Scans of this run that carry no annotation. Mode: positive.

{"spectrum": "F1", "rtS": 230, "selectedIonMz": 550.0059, "msms": [[243.1504,33],[221.1390,26],[177.1116,56],[155.1003,28],[146.0946,38],[133.0858,100],[124.0802,20],[102.0666,31],[89.0592,31],[80.0538,38]]}

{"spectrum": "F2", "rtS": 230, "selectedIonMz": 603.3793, "msms": [[603.3782,23],[586.3543,7],[585.3528,15],[567.3474,10],[347.2062,7],[303.1795,9],[259.1531,14],[216.1272,10],[215.1272,100],[197.1181,6]]}

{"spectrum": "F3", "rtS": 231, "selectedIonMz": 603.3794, "msms": [[603.3789,23],[586.3562,7],[585.3486,21],[568.3407,6],[567.3371,14],[347.2071,7],[259.1528,18],[215.1264,100],[133.0844,11],[89.0594,13]]}

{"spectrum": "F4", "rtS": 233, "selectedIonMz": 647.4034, "msms": [[647.3992,22],[629.3743,16],[611.3656,9],[303.1778,13],[259.1542,19],[216.1306,18],[215.1269,100],[177.1110,8],[133.0867,6],[89.0584,10]]}

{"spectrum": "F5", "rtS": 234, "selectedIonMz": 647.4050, "msms": [[647.4018,31],[629.3714,20],[611.3657,18],[303.1770,17],[259.1503,17],[216.1315,17],[215.1263,100],[197.1171,8],[133.0848,6],[89.0592,13]]}

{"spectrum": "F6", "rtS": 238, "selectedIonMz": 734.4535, "msms": [[734.4593,87],[477.2342,8],[347.2063,11],[303.1816,12],[259.1564,10],[216.1342,18],[215.1266,100],[175.0943,9],[133.0849,10],[89.0601,18]]}

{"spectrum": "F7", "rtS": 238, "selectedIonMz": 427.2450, "msms": [[427.2454,100],[425.2235,13],[416.1775,3],[408.2815,3],[402.1931,3],[259.0866,3],[175.0294,3],[155.0683,3],[146.1484,3],[117.0909,3]]}

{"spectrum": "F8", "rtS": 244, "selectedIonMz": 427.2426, "msms": [[427.2444,100],[425.1777,16],[406.9339,3],[365.1549,4],[354.2500,4],[352.2356,4],[335.2191,3],[283.1562,3],[187.1367,4],[117.0904,3]]}

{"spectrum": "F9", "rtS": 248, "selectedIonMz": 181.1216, "msms": [[181.1193,100],[167.0692,10],[163.1046,14],[162.0996,7],[137.1372,10],[135.1193,6],[129.9834,5],[123.0776,14],[107.0824,7],[93.0654,10]]}

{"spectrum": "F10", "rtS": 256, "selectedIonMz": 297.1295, "msms": [[297.1338,100],[267.1291,9],[250.9459,14],[237.1073,13],[236.1679,8],[235.1309,17],[205.9212,8],[157.0634,10],[95.0841,13],[93.0726,8]]}

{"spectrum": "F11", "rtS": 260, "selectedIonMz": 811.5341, "msms": [[408.2821,25],[407.2771,100],[405.2619,73],[389.2685,47],[387.2501,45],[371.2561,28],[369.2405,62],[353.2475,78],[351.2308,21],[243.1380,32]]}

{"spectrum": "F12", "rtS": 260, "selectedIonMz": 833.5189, "msms": [[833.5150,8],[831.5028,7],[430.2653,16],[429.2605,66],[428.2487,23],[427.2449,100],[408.2813,6],[407.2779,14],[389.2687,8],[353.2466,10]]}

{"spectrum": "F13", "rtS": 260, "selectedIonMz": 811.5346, "msms": [[408.2790,33],[407.2774,100],[405.2621,65],[389.2680,27],[387.2512,25],[371.2581,33],[369.2413,46],[353.2467,69],[351.2333,22],[243.1370,24]]}

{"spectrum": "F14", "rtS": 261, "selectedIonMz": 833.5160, "msms": [[833.5149,16],[831.5027,11],[430.2625,19],[429.2615,83],[428.2482,19],[427.2448,100],[424.3044,5],[407.2775,15],[389.2703,7],[353.2474,8]]}

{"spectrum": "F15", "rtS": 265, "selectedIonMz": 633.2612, "msms": [[633.2596,100],[555.2766,25],[517.0966,28],[405.6881,30],[405.1892,30],[323.1977,27],[209.8033,28],[143.1087,43],[143.0917,36],[87.0433,24]]}

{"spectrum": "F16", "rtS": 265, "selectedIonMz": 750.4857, "msms": [[750.4902,91],[647.1399,16],[593.5881,13],[578.6000,13],[567.2651,14],[362.4225,14],[301.1666,14],[244.1530,15],[143.1060,100],[115.0817,17]]}

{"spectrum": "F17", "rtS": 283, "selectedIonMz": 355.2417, "msms": [[355.2443,100],[353.1847,13],[311.1865,6],[295.1499,11],[292.1199,9],[239.1493,9],[201.0815,7],[161.1065,8],[159.1154,8],[131.0827,9]]}

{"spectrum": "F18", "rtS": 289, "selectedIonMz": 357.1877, "msms": [[357.1870,100],[295.0128,5],[254.2073,5],[240.2364,11],[224.0853,5],[199.1521,5],[198.9885,5],[173.1010,6],[98.1043,6],[75.0295,5]]}

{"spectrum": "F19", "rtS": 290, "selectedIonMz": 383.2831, "msms": [[366.2517,4],[365.2515,15],[172.1410,13],[171.1371,100],[89.0592,1]]}

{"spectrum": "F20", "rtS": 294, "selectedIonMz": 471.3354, "msms": [[471.3346,4],[454.3089,5],[453.3045,14],[177.1115,1],[172.1404,10],[171.1371,100],[133.0847,3],[89.0593,3]]}

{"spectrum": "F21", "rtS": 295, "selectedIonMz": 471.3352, "msms": [[471.3357,5],[454.3090,5],[453.3054,17],[177.1102,1],[172.1408,10],[171.1371,100],[133.0846,3],[89.0591,3]]}

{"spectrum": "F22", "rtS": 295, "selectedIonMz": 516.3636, "msms": [[516.3660,1],[514.3585,23],[498.3346,4],[497.3325,19],[303.2151,1],[177.1107,2],[172.1409,10],[171.1372,100],[133.0847,5],[89.0594,4]]}

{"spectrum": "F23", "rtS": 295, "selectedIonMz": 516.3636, "msms": [[516.3663,2],[514.3577,32],[498.3342,6],[497.3320,23],[303.2152,1],[177.1107,2],[172.1400,11],[171.1371,100],[133.0854,5],[89.0592,4]]}

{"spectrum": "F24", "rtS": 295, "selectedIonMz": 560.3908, "msms": [[560.3925,2],[558.3840,39],[543.3602,1],[542.3625,5],[541.3578,18],[177.1093,2],[172.1404,11],[171.1372,100],[133.0849,7],[89.0596,5]]}

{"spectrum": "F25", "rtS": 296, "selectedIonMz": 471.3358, "msms": [[471.3315,4],[469.2004,1],[454.3090,4],[453.3045,19],[177.1113,2],[172.1402,11],[171.1370,100],[133.0845,5],[127.1107,1],[89.0601,3]]}

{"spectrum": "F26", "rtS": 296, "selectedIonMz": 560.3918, "msms": [[560.3907,3],[558.3846,59],[542.3615,7],[541.3581,25],[303.2164,2],[177.1112,3],[172.1407,11],[171.1370,100],[133.0850,5],[89.0592,5]]}

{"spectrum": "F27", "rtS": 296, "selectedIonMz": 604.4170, "msms": [[604.4164,4],[602.4114,48],[586.3896,4],[585.3831,14],[303.2148,1],[177.1118,3],[172.1414,11],[171.1372,100],[133.0854,6],[89.0596,6]]}

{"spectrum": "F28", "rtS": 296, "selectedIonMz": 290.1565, "msms": [[290.1553,100],[288.2529,5],[277.0894,6],[251.0794,15],[227.1071,5],[207.0536,10],[196.0847,10],[181.0378,5],[171.1375,15],[163.0275,6]]}

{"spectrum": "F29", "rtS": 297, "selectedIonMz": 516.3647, "msms": [[514.3585,26],[498.3346,5],[497.3315,19],[303.2165,2],[177.1097,2],[173.1428,1],[172.1405,11],[171.1370,100],[133.0852,5],[89.0595,4]]}

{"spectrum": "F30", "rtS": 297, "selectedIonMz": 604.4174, "msms": [[604.4169,4],[602.4114,48],[586.3874,4],[585.3840,14],[215.1631,1],[177.1111,2],[172.1410,12],[171.1372,100],[133.0854,6],[89.0597,7]]}

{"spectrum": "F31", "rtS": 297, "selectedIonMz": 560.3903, "msms": [[560.3903,3],[558.3848,43],[542.3622,5],[541.3572,19],[303.2157,2],[177.1113,3],[172.1408,11],[171.1372,100],[133.0847,6],[89.0595,5]]}

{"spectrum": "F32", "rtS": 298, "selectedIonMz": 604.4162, "msms": [[604.4191,3],[602.4116,50],[586.3912,4],[585.3830,15],[215.1623,2],[177.1110,2],[172.1401,12],[171.1372,100],[133.0848,7],[89.0595,6]]}

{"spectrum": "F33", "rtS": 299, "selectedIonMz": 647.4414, "msms": [[647.4415,16],[630.4160,4],[629.4103,11],[303.2155,2],[177.1113,2],[173.1424,1],[172.1402,11],[171.1374,100],[133.0848,8],[89.0595,6]]}

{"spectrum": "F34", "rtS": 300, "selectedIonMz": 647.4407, "msms": [[647.4409,19],[630.4149,3],[629.4113,10],[177.1099,2],[173.1433,1],[172.1412,11],[171.1373,100],[133.0849,7],[89.0592,6]]}

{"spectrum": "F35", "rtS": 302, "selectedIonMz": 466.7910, "msms": [[465.1741,6],[407.2092,6],[392.1453,5],[317.6954,5],[221.1416,5],[177.1118,8],[172.1389,17],[171.1376,100],[147.1139,4],[89.0653,7]]}

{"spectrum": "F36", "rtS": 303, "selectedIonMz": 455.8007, "msms": [[453.2622,11],[414.2693,16],[413.2631,42],[391.1466,13],[370.7401,10],[213.0673,10],[177.1094,15],[171.1374,100],[133.0830,16],[89.0575,27]]}

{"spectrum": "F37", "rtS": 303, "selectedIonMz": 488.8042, "msms": [[486.3119,11],[461.2239,9],[395.2398,13],[286.1209,8],[177.1096,10],[172.1441,14],[171.1376,100],[143.0314,12],[133.0804,9],[89.0604,18]]}

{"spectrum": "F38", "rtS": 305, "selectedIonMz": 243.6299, "msms": [[242.1208,15],[234.1002,17],[233.0380,15],[232.1250,100],[214.1079,30],[202.8802,22],[189.0547,18],[184.1679,18],[104.0031,14],[81.0663,18]]}

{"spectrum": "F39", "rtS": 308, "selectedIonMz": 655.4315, "msms": [[655.4362,75],[653.2805,31],[390.2707,32],[389.2706,52],[371.2420,20],[353.2389,22],[321.1503,19],[267.1707,83],[133.1026,18],[98.9832,100]]}

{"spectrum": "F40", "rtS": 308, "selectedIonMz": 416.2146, "msms": [[416.2130,3],[409.1564,3],[391.1449,4],[199.1117,1],[135.0799,14],[121.0902,2],[120.0876,11],[119.0846,100],[91.0538,2],[85.0258,1]]}

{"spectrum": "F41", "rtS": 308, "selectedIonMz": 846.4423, "msms": [[438.1943,10],[437.1929,69],[433.2416,12],[432.2347,22],[416.2132,29],[415.2115,100],[281.1375,21],[135.0798,30],[120.0867,8],[119.0847,71]]}

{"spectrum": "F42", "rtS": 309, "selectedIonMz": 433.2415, "msms": [[416.2189,7],[415.2130,30],[281.1382,10],[147.0643,3],[136.0800,3],[135.0796,35],[129.0514,4],[120.0880,13],[119.0849,100],[107.0855,5]]}

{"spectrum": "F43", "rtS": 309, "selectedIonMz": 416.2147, "msms": [[409.1480,2],[391.1436,2],[221.1567,2],[135.0801,16],[133.0618,3],[129.0537,2],[120.0878,11],[119.0846,100],[107.0846,3],[91.0543,2]]}

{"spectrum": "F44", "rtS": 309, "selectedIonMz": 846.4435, "msms": [[437.1935,57],[433.2379,11],[432.2368,35],[416.2145,30],[415.2100,100],[295.1151,7],[281.1393,12],[135.0803,19],[120.0893,6],[119.0849,72]]}

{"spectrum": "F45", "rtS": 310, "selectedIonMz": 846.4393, "msms": [[437.1945,81],[433.2464,13],[432.2331,28],[416.2126,22],[415.2119,100],[415.1500,8],[281.1373,20],[135.0800,17],[120.0874,8],[119.0839,50]]}

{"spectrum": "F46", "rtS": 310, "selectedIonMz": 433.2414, "msms": [[428.1750,6],[423.1677,9],[416.2093,8],[415.2124,34],[405.1646,7],[281.1365,6],[135.0793,34],[120.0879,10],[119.0841,100],[107.0860,4]]}

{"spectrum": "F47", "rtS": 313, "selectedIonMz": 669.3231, "msms": [[669.3131,29],[589.3362,15],[391.1672,17],[358.1501,15],[357.1460,100],[343.1352,22],[336.1675,17],[335.1609,16],[231.0611,13],[79.0589,15]]}

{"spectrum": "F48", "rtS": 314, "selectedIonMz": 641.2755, "msms": [[641.2831,100],[639.2858,45],[582.2581,19],[581.2513,33],[579.2620,12],[521.2252,20],[519.2643,12],[481.9331,12],[330.1990,13],[291.2328,12]]}

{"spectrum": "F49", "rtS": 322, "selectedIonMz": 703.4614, "msms": [[374.2777,24],[373.2726,100],[357.2810,15],[357.1409,9],[356.2675,30],[355.2635,100],[337.2529,44],[319.2337,10],[173.1342,10],[135.1172,10]]}

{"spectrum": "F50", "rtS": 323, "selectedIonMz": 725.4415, "msms": [[723.3226,9],[721.2952,4],[414.2688,29],[413.2658,100],[405.1557,4],[357.2692,4],[356.2642,4],[355.2618,7],[337.2478,4],[285.1855,7]]}

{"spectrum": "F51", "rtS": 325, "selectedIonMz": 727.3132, "msms": [[727.3196,95],[725.3391,31],[703.3079,20],[668.2964,16],[667.3023,16],[414.2638,40],[413.2692,100],[285.1811,15],[226.1657,20],[225.1640,23]]}

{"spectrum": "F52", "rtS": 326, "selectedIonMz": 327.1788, "msms": [[327.1773,100],[214.0657,6],[209.1342,6],[190.1703,6],[189.1654,6],[131.0863,13],[107.0859,9],[91.0543,15],[85.0956,7],[77.0016,6]]}

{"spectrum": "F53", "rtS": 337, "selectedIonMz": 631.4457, "msms": [[631.4439,24],[615.4222,1],[614.4193,6],[613.4171,17],[221.1351,1],[200.1723,11],[199.1685,100],[177.1113,3],[133.0851,5],[89.0592,4]]}

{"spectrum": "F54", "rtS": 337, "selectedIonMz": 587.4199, "msms": [[587.4187,13],[570.3969,5],[569.3914,14],[331.2465,1],[243.1940,1],[200.1725,13],[199.1685,100],[177.1122,1],[133.0861,5],[89.0587,3]]}

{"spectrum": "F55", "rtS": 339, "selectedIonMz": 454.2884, "msms": [[438.3069,6],[437.3077,16],[313.2712,28],[257.2462,4],[221.1336,4],[200.1746,13],[199.1688,100],[133.0880,6],[89.0582,7],[85.1011,4]]}

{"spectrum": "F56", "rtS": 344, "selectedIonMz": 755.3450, "msms": [[755.3544,100],[753.3729,74],[695.3516,23],[695.3264,24],[694.3615,21],[693.3510,36],[635.3276,20],[313.2177,16],[173.1298,16],[89.0594,20]]}

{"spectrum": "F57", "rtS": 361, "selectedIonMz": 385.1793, "msms": [[385.1782,100],[361.2475,10],[342.2201,12],[333.1938,10],[207.2207,10],[147.1176,14],[133.1016,10],[130.0783,9],[94.0756,12],[84.0826,13]]}

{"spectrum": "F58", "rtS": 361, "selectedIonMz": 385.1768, "msms": [[385.1802,100],[383.2594,6],[360.2353,8],[342.2163,9],[309.2371,6],[235.1380,11],[177.0832,6],[163.1113,8],[154.0928,8],[137.0031,8]]}

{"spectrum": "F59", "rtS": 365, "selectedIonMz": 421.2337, "msms": [[421.2287,100],[419.2679,6],[419.1773,16],[388.0879,8],[321.1417,29],[227.1973,11],[222.9686,7],[221.0487,7],[164.9932,9],[120.0796,6]]}

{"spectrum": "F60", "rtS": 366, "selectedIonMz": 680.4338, "msms": [[680.4365,95],[678.7855,37],[678.4470,53],[677.4012,33],[674.7663,27],[291.2307,56],[247.2078,34],[177.1112,52],[133.0855,100],[89.0598,84]]}

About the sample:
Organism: Homo sapiens
Instrument: maXis impact HD
Run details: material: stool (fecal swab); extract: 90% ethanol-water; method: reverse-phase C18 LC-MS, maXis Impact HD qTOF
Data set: American Gut Phase 1 - Metabolomics
MassIVE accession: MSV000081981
